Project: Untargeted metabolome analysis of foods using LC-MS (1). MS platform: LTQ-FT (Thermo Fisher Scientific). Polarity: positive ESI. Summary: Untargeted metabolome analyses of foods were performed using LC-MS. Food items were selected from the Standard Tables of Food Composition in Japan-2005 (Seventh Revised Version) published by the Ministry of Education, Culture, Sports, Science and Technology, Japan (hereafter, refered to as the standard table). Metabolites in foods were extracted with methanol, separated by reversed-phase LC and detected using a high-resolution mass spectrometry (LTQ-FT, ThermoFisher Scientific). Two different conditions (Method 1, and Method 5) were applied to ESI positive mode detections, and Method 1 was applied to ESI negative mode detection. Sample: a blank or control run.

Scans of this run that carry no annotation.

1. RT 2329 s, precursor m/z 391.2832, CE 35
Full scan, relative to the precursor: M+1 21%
Ion m/z  intensity
148.9420  73.7
150.0919  54.6
166.9410  27.5
167.9690  38.6
262.1549  10.1
279.0597  59.0
280.1010  100.0
331.0742  11.9
343.0320  11.8
374.0635  36.5

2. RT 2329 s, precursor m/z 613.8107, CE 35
Ion m/z  intensity
485.4156  25.5
516.8050  20.9
546.4990  43.5
566.3845  52.1
567.9964  53.3
574.4348  27.4
577.7422  48.2
586.5432  45.7
592.8831  35.4
596.4108  100.0

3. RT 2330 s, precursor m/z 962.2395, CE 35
Ion m/z  intensity
866.1183  100.0
898.1467  33.7
935.1918  26.5

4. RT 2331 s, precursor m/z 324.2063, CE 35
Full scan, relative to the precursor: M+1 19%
Ion m/z  intensity
212.0922  2.8
268.1307  100.0

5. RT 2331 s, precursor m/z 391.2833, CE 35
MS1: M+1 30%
Ion m/z  intensity
148.8228  100.0
149.9878  55.9
167.0614  23.4
260.9325  7.4
261.8311  9.2
278.9078  18.5
279.8823  35.8
345.8655  6.7
360.9875  6.9
374.9796  11.7

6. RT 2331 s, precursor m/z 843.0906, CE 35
Ion m/z  intensity
644.8734  22.6
751.4418  68.6
793.9615  53.5
820.6122  28.9
824.7272  100.0
825.8267  56.2
834.8788  28.8

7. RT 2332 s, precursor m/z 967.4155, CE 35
Ion m/z  intensity
434.5003  73.8
581.8923  72.7
828.4957  100.0
903.1022  88.3
928.0766  61.3

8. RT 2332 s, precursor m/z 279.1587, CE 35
Ion m/z  intensity
148.8596  100.0
155.1664  25.4
167.1540  99.2
209.1903  10.7
233.1980  38.6
237.2537  24.3
238.2713  9.1
261.1201  64.5

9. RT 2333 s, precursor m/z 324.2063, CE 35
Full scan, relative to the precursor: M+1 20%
Ion m/z  intensity
212.0780  3.1
268.1148  100.0

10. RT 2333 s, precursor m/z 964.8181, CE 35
Ion m/z  intensity
359.3153  25.4
675.2841  20.2
894.7985  41.4
897.9198  100.0

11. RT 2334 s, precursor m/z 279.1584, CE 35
Ion m/z  intensity
98.9760  9.5
148.9611  100.0
197.1040  19.0
232.8590  17.6
236.1868  14.9
237.1064  10.2
243.1641  23.2
247.0151  11.0
249.1040  18.4
260.9161  41.6

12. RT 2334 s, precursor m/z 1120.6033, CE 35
Ion m/z  intensity
514.0613  16.1
743.6313  20.1
977.9825  100.0

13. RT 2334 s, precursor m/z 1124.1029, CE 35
Ion m/z  intensity
624.3344  100.0
765.9774  38.5

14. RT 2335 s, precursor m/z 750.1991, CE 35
Ion m/z  intensity
389.4497  100.0
703.7501  62.5
724.2786  90.4
729.7947  81.4

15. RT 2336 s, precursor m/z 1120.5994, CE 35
Ion m/z  intensity
766.3669  100.0
870.0156  36.3
881.0511  31.8
890.1252  51.5

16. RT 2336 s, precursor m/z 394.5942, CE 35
Ion m/z  intensity
251.1786  10.4
296.9168  13.9
321.1795  10.4
345.1888  11.5
350.3266  31.4
363.3530  18.5
376.2717  70.1
377.2141  67.2
380.3161  27.9
384.8407  100.0

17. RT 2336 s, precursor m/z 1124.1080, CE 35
Ion m/z  intensity
558.2968  24.8
892.2423  47.4
992.1399  100.0

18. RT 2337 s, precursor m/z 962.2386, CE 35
Ion m/z  intensity
610.6857  16.8
659.7983  38.0
859.4926  100.0
899.5760  57.4
918.6185  15.3
944.9463  44.1

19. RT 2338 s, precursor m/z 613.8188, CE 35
Ion m/z  intensity
308.0925  18.3
343.1686  26.0
503.0170  39.6
515.3731  86.9
529.9247  47.2
572.8557  51.9
576.9844  43.5
586.9326  16.7
595.9992  100.0
602.4286  64.3

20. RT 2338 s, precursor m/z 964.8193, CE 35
Ion m/z  intensity
321.9593  100.0

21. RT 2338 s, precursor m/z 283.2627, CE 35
Ion m/z  intensity
133.0947  15.0
134.9883  12.4
177.0273  17.7
213.1200  7.5
227.0287  12.1
239.0985  6.8
241.1497  16.1
242.0905  12.8
247.2557  33.3
265.3250  100.0

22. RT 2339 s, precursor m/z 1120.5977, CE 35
Ion m/z  intensity
733.9568  20.8
853.1069  13.0
878.3000  98.3
1102.8705  43.1
1111.6027  100.0

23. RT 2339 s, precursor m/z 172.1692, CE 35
Ion m/z  intensity
89.0572  2.3
112.1128  2.8
128.1017  2.1
129.8719  3.9
130.8997  100.0
147.8325  4.7
148.8561  3.1
154.0416  28.2
155.1293  14.5
162.8391  7.5

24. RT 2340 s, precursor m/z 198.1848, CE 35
Ion m/z  intensity
82.9495  74.0
92.9549  36.2
95.0130  45.1
96.9834  100.0
99.8705  31.7
106.9607  43.1
110.8919  35.4
114.1073  34.3
120.9866  39.7
180.1488  30.2

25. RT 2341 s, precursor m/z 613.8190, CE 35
Ion m/z  intensity
175.2283  20.9
313.1609  18.2
413.4866  7.6
487.8189  13.0
552.5975  20.3
572.0237  8.0
574.8603  34.8
580.0021  100.0
587.0656  34.1
594.4788  50.9

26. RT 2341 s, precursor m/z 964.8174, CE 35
Ion m/z  intensity
448.3332  14.0
622.6188  23.6
806.6451  39.0
811.0351  44.2
822.7040  100.0
890.0673  26.4
946.0081  15.5
951.5825  41.3

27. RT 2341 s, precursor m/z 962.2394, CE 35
Ion m/z  intensity
542.0612  8.9
876.0318  28.2
915.8707  5.9
916.6852  22.2
944.0166  19.1
951.5464  100.0

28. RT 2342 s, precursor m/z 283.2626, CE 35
Ion m/z  intensity
133.0543  9.6
134.9712  6.5
149.0724  3.2
177.1659  10.0
213.0800  3.3
239.1767  10.7
241.0737  13.0
241.9154  9.7
247.2783  23.4
265.1124  100.0

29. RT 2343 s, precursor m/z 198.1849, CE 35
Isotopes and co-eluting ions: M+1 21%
Ion m/z  intensity
68.9802  41.3
80.9964  42.8
82.9505  83.5
95.0357  55.3
97.0495  100.0
107.0663  74.5
111.0080  56.1
114.0607  42.0
121.0018  39.1
156.8072  62.0

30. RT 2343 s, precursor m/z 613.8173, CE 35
Ion m/z  intensity
213.0790  68.8
283.2044  38.8
288.1849  39.0
291.9551  63.4
409.4067  100.0
459.4232  38.0
552.7333  33.9
577.7098  33.4
594.2421  27.1
604.7169  85.1

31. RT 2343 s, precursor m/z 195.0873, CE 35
Ion m/z  intensity
88.9875  12.0
106.9195  1.6
123.0940  1.5
133.0135  8.9
138.0135  100.0
139.0205  2.0
151.0480  4.1
153.8763  6.8
166.8153  1.9
176.9800  12.1

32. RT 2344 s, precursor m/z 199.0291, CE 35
Ion m/z  intensity
82.9969  7.8
96.9948  15.6
110.9692  8.8
121.0190  10.9
125.0740  7.2
128.0220  4.5
135.0982  4.6
141.9740  5.1
157.9417  100.0
181.0891  19.1

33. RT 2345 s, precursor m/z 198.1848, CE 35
Ion m/z  intensity
68.9001  37.5
80.9002  41.1
82.9390  87.7
95.0028  42.3
96.9570  100.0
99.9938  42.4
106.9875  55.3
111.0337  59.3
114.0112  46.7
121.0316  33.1

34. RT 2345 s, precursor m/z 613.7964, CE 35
Ion m/z  intensity
225.9789  20.5
408.9987  13.1
473.2203  28.3
555.7361  100.0
556.4109  26.7
577.0408  35.9
584.6550  21.8
590.0370  12.4
595.2689  34.5
604.4291  20.7

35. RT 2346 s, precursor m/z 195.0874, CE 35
Ion m/z  intensity
89.0553  6.2
106.9899  1.6
109.9613  2.0
132.9606  9.9
138.0598  100.0
150.9537  6.8
152.8061  1.2
154.0245  9.8
162.8114  1.1
177.0539  9.6

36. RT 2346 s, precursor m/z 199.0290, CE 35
Ion m/z  intensity
80.9860  7.3
82.9248  18.9
85.0332  4.5
96.9499  14.9
107.0398  9.7
111.1070  11.0
135.0457  7.4
139.0812  8.1
157.9089  100.0
163.0024  14.6

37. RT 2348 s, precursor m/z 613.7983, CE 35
Ion m/z  intensity
397.2353  15.3
427.4593  27.3
458.1390  100.0
462.0848  20.7
507.2264  32.2
573.8702  41.5
577.2216  11.6
592.9838  17.8
595.8976  80.0
599.7747  32.8

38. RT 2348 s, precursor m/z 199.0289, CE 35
Ion m/z  intensity
80.9562  6.3
82.9210  20.3
92.9806  5.2
96.8764  7.0
97.8876  6.0
99.9645  5.2
107.0329  10.5
157.9773  100.0
163.1083  10.0
181.0072  28.3

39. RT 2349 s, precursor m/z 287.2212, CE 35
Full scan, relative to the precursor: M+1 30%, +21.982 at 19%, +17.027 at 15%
Ion m/z  intensity
149.0597  10.3
165.1568  11.7
175.1082  10.4
221.1484  10.7
226.9158  14.0
231.1582  9.8
246.1278  17.6
255.1470  18.5
268.9521  100.0
270.2516  16.6

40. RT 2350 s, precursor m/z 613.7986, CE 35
Ion m/z  intensity
325.1104  20.8
390.3540  31.2
430.3351  32.3
455.1275  52.9
544.4563  100.0
568.4745  19.7
573.3154  62.4
578.0212  79.2
595.0580  44.6
603.9980  35.2

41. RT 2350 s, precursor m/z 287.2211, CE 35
Ion m/z  intensity
145.0328  17.2
161.1164  9.5
174.8323  23.6
177.0928  9.2
189.2367  9.6
224.9679  10.0
240.9409  17.5
245.9402  33.7
269.1670  100.0
269.9984  12.0

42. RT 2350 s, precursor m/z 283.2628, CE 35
Ion m/z  intensity
109.1359  7.2
133.0529  27.5
176.9967  13.0
219.1971  7.1
225.1113  5.3
236.9714  6.4
239.2384  6.7
241.0482  14.2
255.0317  7.1
265.2723  100.0

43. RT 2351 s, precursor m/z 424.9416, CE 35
Ion m/z  intensity
197.1678  30.3
219.2197  38.7
229.0154  23.7
264.9584  30.3
342.3031  55.0
364.9846  50.7
382.8839  26.9
406.2576  55.6
407.0509  100.0
407.7120  71.2

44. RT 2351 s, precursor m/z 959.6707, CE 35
Ion m/z  intensity
409.9201  42.4
512.5886  36.1
517.2244  69.1
676.4371  33.7
677.7750  82.3
881.6990  100.0
890.8843  73.0
909.0451  29.1
923.7654  20.3
941.2692  27.0

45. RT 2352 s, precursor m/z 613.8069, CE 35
Ion m/z  intensity
341.2411  60.4
367.0265  100.0
468.3754  31.7
526.9404  55.2

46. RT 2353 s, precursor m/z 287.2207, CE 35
Ion m/z  intensity
149.0337  14.7
158.9581  10.8
173.1435  9.2
173.8182  8.1
199.0554  20.1
215.2729  8.6
223.1107  7.9
239.0957  8.2
245.8828  64.7
269.1736  100.0

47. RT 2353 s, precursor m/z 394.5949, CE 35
Ion m/z  intensity
249.2315  100.0
333.2577  28.9
349.1878  53.7
375.9543  24.4
377.2879  46.0

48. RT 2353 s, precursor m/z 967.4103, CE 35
Ion m/z  intensity
351.1475  10.1
923.8012  53.9
931.2477  100.0
939.6292  19.0

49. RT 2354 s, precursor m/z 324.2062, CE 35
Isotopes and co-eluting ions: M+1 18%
Ion m/z  intensity
212.1563  2.8
268.1270  100.0

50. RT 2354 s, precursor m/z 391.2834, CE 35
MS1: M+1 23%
Ion m/z  intensity
148.9559  100.0
149.9730  30.8
166.8723  35.7
278.8023  25.7
280.1065  72.7
337.0062  19.5
348.0661  16.2
356.1920  9.2
374.4184  18.9
375.1071  16.6

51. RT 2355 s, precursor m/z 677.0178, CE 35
Ion m/z  intensity
476.4715  33.1
488.9351  70.3
547.5054  24.8
600.2246  32.5
641.3509  49.3
658.4344  100.0
659.1276  38.6
663.2288  58.2
667.8840  23.0

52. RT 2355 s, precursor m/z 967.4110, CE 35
Ion m/z  intensity
344.6095  65.3
543.6891  34.8
859.9289  70.7
945.5032  100.0

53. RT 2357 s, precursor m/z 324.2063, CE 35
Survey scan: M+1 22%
Ion m/z  intensity
212.1209  2.9
268.1254  100.0

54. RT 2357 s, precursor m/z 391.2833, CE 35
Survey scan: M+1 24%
Ion m/z  intensity
148.9818  55.8
150.0587  96.6
168.1436  100.0
357.1472  60.1
374.0877  56.2

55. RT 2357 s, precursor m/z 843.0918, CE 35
Ion m/z  intensity
782.7341  75.0
811.3906  69.2
825.3286  100.0
826.7709  59.3

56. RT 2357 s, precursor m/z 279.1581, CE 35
Ion m/z  intensity
166.9505  18.3
186.9412  4.9
191.0181  1.8
204.9071  100.0
209.8053  3.0
237.2280  4.1
261.1552  21.2

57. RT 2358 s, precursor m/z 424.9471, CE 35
Ion m/z  intensity
153.1515  43.6
322.8056  52.2
331.3740  47.6
338.3081  21.2
371.8316  100.0
379.3845  52.1
383.9986  30.1
388.9059  54.4
406.2293  28.2
407.2091  59.6

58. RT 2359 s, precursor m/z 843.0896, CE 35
Ion m/z  intensity
310.8251  33.8
794.7174  12.0
806.6161  14.5
817.8407  100.0
824.8013  79.5

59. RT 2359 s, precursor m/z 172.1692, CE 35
Ion m/z  intensity
130.7946  100.0
143.7330  58.8
154.0434  45.9
155.0236  76.3

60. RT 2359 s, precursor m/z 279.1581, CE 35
Ion m/z  intensity
148.9558  8.8
150.9449  2.2
166.9949  9.0
204.8627  100.0
221.0681  2.9
223.1791  1.9
233.1501  2.6
248.1079  1.9
250.8948  5.6
261.1161  8.3

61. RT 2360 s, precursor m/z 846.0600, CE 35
Ion m/z  intensity
438.8078  21.5
489.9703  21.9
567.4205  67.9
643.8250  45.1
799.9711  99.9
810.1329  79.9
821.8779  71.5
827.3697  44.3
837.6633  100.0

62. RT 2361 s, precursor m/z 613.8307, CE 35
Ion m/z  intensity
300.8263  71.1
352.2150  78.5
361.0872  100.0
371.3140  38.1
406.1280  45.0
439.3533  55.9
467.3427  39.6
482.3918  84.8
568.4945  58.1
578.4847  41.4

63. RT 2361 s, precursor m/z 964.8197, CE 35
Ion m/z  intensity
626.9864  11.7
702.2221  10.5
777.0438  23.2
905.1738  27.1
917.8942  100.0
946.4188  24.3
947.2131  24.1

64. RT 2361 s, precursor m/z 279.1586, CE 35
Ion m/z  intensity
148.9710  18.0
151.0873  2.6
167.0142  7.2
204.9114  100.0
215.0622  3.5
219.1888  2.2
221.0622  3.7
235.0394  8.0
237.9445  1.9
243.2765  2.9

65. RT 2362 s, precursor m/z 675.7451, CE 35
Ion m/z  intensity
566.8029  22.8
609.7705  17.3
621.5970  19.2
631.1789  36.9
637.3245  50.2
640.5536  22.9
648.5108  28.6
657.0285  32.4
666.1801  19.2
667.9914  100.0

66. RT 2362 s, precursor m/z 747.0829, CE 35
Ion m/z  intensity
223.7044  26.1
632.9644  17.6
645.8549  100.0
710.9723  47.1

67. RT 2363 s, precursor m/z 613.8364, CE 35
Ion m/z  intensity
356.8845  21.0
428.9384  100.0
431.2137  46.0
455.2674  31.9
567.8253  27.2
591.3783  96.1
599.1828  37.9

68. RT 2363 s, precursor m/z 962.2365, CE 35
Ion m/z  intensity
917.9367  83.0
940.9424  100.0

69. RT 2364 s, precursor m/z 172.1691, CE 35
Ion m/z  intensity
84.9174  2.7
89.0775  5.6
112.9991  5.1
130.0205  3.9
130.8894  100.0
139.8489  4.2
149.0586  6.6
151.0971  13.6
153.9404  27.2
154.8905  5.6

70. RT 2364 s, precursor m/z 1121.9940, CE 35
Ion m/z  intensity
731.9061  2.0
766.1221  9.3
778.3137  3.2
779.4946  6.9
790.1892  5.8
878.1128  13.7
879.4664  18.1
890.2341  17.9
990.1864  100.0

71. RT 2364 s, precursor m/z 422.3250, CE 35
Ion m/z  intensity
225.1273  15.3
227.1853  15.6
310.2377  20.8
324.0400  37.8
363.0726  20.4
386.1579  12.8
391.1330  81.4
404.4573  37.7
405.1588  100.0
411.1897  29.0

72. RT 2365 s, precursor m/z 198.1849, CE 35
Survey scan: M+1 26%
Ion m/z  intensity
80.9681  32.0
83.0149  100.0
92.8944  40.5
94.9159  60.3
96.9325  81.6
106.9563  47.1
109.0366  38.8
114.0942  52.8
120.9485  35.6
180.0985  93.3

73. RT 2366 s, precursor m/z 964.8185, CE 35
Ion m/z  intensity
700.2524  24.8
720.0364  31.9
811.8348  19.4
923.4185  31.4
928.9792  100.0

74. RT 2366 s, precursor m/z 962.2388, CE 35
Ion m/z  intensity
269.9626  26.3
618.1177  35.8
908.3156  100.0

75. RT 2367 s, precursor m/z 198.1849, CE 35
Ion m/z  intensity
83.0259  61.6
93.0253  48.3
94.9413  38.8
96.9797  100.0
99.8665  39.6
111.0088  57.2
121.0634  50.2
128.0919  51.1
156.8523  86.8
180.1722  36.1

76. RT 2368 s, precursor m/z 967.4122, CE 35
Ion m/z  intensity
876.7646  100.0
914.0573  63.0
948.8365  89.6

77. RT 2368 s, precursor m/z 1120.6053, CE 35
Ion m/z  intensity
990.3192  52.8
997.3680  100.0
1041.9817  100.0
1104.5166  42.9

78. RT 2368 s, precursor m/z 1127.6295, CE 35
Ion m/z  intensity
1043.5593  100.0

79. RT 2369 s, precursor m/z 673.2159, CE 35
Ion m/z  intensity
410.9915  91.7
514.4106  27.2
613.1143  33.6
619.8520  100.0
628.7245  42.5
630.9636  65.0
632.2767  90.0
636.8066  61.8
654.6414  53.5
655.3243  68.3

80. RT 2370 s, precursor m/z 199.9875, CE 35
Ion m/z  intensity
110.9159  1.2
121.9933  1.5
158.9055  100.0

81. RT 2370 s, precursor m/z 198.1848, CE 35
Ion m/z  intensity
81.0542  66.4
92.9500  66.2
97.0360  100.0
100.0251  39.9
107.0960  75.9
110.9966  66.7
121.0491  91.3
124.8953  53.2
128.1147  41.0
180.0904  75.0

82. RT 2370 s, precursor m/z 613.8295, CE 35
Ion m/z  intensity
202.0512  41.9
355.3458  19.8
358.0816  100.0
397.0318  62.6
416.8461  31.4
481.7762  19.9
567.9776  70.8
578.4848  18.6
586.9824  25.3
596.1215  48.6

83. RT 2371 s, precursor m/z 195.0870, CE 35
Ion m/z  intensity
89.0526  8.5
110.9915  1.9
132.9822  23.2
138.0378  100.0
149.0881  2.9
151.1424  6.6
154.0056  13.8
167.1212  4.0
177.0510  10.8
179.9387  2.1

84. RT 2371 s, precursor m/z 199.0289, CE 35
Ion m/z  intensity
68.9451  12.5
83.0235  6.6
93.0315  16.7
95.0357  6.3
100.0386  8.5
110.9465  13.5
121.1300  9.1
128.0368  8.6
157.9470  100.0
181.1024  26.9

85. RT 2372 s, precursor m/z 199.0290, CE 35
Ion m/z  intensity
82.9525  12.0
86.0503  8.7
94.9972  11.2
96.8871  11.8
107.0502  13.7
110.9178  8.4
114.0715  7.0
121.1292  17.1
157.9621  100.0
181.1061  34.8

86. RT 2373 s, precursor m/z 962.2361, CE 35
Ion m/z  intensity
256.4718  100.0

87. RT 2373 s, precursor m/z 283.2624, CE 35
Ion m/z  intensity
149.0779  13.4
169.1509  8.6
177.2232  10.2
221.1189  13.6
241.1920  13.6
242.0623  8.2
243.1014  7.3
247.2815  62.3
265.1832  100.0
265.9436  10.9

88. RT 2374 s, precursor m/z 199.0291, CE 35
Ion m/z  intensity
71.9704  3.8
80.9532  4.5
83.0499  5.5
111.0586  7.4
114.0375  5.4
121.1297  6.5
135.1684  5.7
141.0902  4.6
157.9627  100.0
181.0456  22.5

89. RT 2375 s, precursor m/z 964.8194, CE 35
Ion m/z  intensity
918.9458  33.0
940.3596  100.0

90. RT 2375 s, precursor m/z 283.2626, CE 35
Ion m/z  intensity
133.1535  35.1
135.0554  12.0
177.0818  19.7
213.1765  14.1
241.2130  17.0
241.9971  12.3
243.2122  16.0
247.0948  16.8
248.2386  19.8
265.2615  100.0

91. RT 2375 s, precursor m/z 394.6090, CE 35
Ion m/z  intensity
167.8814  25.4
241.1198  32.7
253.0372  37.8
314.3285  45.5
337.3528  24.2
339.1536  28.0
349.2060  47.2
356.0390  34.2
357.9058  43.1
376.1207  100.0

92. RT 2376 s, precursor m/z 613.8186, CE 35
Ion m/z  intensity
469.3897  79.0
487.9433  37.6
548.0667  30.0
551.2687  33.4
555.9113  97.1
568.2759  43.8
595.2910  100.0
596.2597  44.7

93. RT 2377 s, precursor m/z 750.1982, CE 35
Ion m/z  intensity
483.2383  23.2
556.4739  79.8
676.7199  27.7
732.5140  100.0

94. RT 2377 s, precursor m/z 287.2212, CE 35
Ion m/z  intensity
134.9692  6.6
186.1628  16.1
189.1767  23.4
223.0654  14.7
268.9399  100.0

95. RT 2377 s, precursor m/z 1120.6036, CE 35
Ion m/z  intensity
766.9166  73.0
777.9196  33.7
789.0758  13.4
990.2781  24.5
1007.0054  100.0
1075.5157  19.7
1093.2910  42.6

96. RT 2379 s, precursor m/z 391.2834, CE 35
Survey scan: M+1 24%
Ion m/z  intensity
148.9679  100.0
149.9783  18.0
166.9279  34.3
260.8590  20.1
280.0405  84.0
329.2104  17.8
348.1756  14.1
351.1496  24.0
374.3369  63.2
376.6623  45.6

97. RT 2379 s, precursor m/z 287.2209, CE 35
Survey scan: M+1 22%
Ion m/z  intensity
124.9304  18.5
151.0828  36.0
172.2034  36.8
226.9748  77.1
228.0368  60.9
228.9709  29.8
241.0723  81.2
259.0490  69.3
269.0441  100.0
272.9500  31.7

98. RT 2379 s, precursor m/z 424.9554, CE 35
Ion m/z  intensity
132.8707  18.7
287.1683  16.7
301.2511  15.5
327.1208  29.0
329.0717  20.5
365.3132  18.9
389.4129  18.3
406.1935  18.3
407.4572  100.0
410.4043  36.0

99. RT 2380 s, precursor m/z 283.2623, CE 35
Ion m/z  intensity
133.0204  11.9
149.0520  18.0
169.1488  5.5
177.0056  21.4
194.9756  7.1
199.2386  5.5
220.7663  6.7
225.0296  6.6
247.2538  32.5
265.1607  100.0

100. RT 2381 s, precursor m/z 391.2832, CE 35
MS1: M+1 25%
Ion m/z  intensity
148.9998  100.0
149.9779  58.3
166.8669  20.2
260.1094  31.3
260.9345  30.9
261.8272  17.1
279.0259  58.2
279.9424  52.0
346.0217  12.0
356.1908  17.2

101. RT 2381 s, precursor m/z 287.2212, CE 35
Ion m/z  intensity
124.9631  13.4
174.9539  9.3
185.0396  9.6
223.1512  10.7
225.0457  9.4
243.1639  9.5
245.2217  11.2
245.9124  17.4
259.0835  17.2
269.1861  100.0

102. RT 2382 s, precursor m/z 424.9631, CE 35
Ion m/z  intensity
155.1171  51.3
279.1847  82.1
322.1063  100.0
366.3571  33.0
378.8917  47.5
407.3425  22.2
410.4343  19.8

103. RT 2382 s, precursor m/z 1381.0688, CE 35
Ion m/z  intensity
565.3939  23.5
645.5756  51.1
919.9431  66.6
1209.6299  37.3
1339.8458  100.0
1363.4332  83.3

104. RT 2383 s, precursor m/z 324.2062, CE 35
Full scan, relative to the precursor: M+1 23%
Ion m/z  intensity
212.1897  2.7
268.1822  100.0

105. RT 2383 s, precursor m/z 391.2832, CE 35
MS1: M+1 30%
Ion m/z  intensity
149.0043  100.0
150.0042  47.6
166.9262  17.5
261.2013  31.9
279.0110  47.0
279.9649  27.0
351.1767  18.7
365.3130  12.8
374.1054  19.2
375.2360  23.1

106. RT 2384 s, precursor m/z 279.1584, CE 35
Ion m/z  intensity
148.9366  16.1
166.9994  17.8
204.2599  10.5
204.9292  100.0
220.0225  3.8
221.1454  7.7
232.7670  5.1
243.1503  5.1
261.2653  13.0
270.2357  3.2

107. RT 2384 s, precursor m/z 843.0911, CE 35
Ion m/z  intensity
568.5610  25.3
677.3386  35.0
701.4379  100.0
742.0917  13.2
754.1201  35.5
803.5569  30.9
804.8906  60.3
805.8475  90.8

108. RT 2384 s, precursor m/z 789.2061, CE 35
Ion m/z  intensity
508.5856  35.0
544.2417  90.0
623.4991  35.2
689.5983  90.0
733.3730  65.1
770.9374  79.7
780.3237  100.0

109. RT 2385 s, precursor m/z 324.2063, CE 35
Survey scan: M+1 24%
Ion m/z  intensity
212.0736  3.0
268.1243  100.0

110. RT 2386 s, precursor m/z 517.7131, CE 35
Ion m/z  intensity
238.9469  18.7
393.7334  63.1
447.5175  30.1
452.2239  52.7
457.3724  32.5
482.2057  100.0
490.3500  41.4
499.4897  52.4

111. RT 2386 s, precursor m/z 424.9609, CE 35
Ion m/z  intensity
253.2876  17.7
309.0846  7.1
378.1256  14.9
380.8063  6.0
393.1366  25.9
406.9266  100.0
415.6588  44.9

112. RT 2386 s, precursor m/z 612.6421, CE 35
Ion m/z  intensity
329.1255  100.0
507.1028  54.2
567.2282  66.0
569.7109  33.0
581.5539  83.7
594.4544  52.0
595.1264  38.4
603.1409  82.6

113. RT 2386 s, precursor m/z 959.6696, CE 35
Ion m/z  intensity
540.5452  97.8
792.0816  39.3
872.2238  85.7
889.8272  100.0

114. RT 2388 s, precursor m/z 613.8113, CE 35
Ion m/z  intensity
267.0358  28.6
299.2985  14.3
397.6663  12.1
498.4511  8.1
555.0437  70.5
587.9359  39.8
595.0417  100.0
595.6954  93.5
596.5248  11.1
604.8482  65.3

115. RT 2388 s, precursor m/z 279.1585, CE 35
Ion m/z  intensity
123.0201  8.2
130.8889  4.9
149.0809  27.4
167.1280  10.4
173.2147  2.6
204.8431  100.0
216.1792  2.3
243.2430  9.6
261.1199  5.9
263.0183  5.7

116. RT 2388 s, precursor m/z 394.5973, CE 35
Ion m/z  intensity
377.3882  100.0

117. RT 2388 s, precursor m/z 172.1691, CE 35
Ion m/z  intensity
89.9864  6.2
97.0833  4.8
97.8885  4.0
99.9517  18.8
102.1113  4.3
125.8350  7.8
128.1324  11.7
130.0170  26.7
154.0471  100.0
163.0236  27.4

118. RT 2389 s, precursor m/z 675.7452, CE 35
Ion m/z  intensity
501.4320  55.6
597.0040  37.9
627.0743  66.1
632.5359  52.6
657.2789  37.5
658.6194  17.8
665.7411  100.0
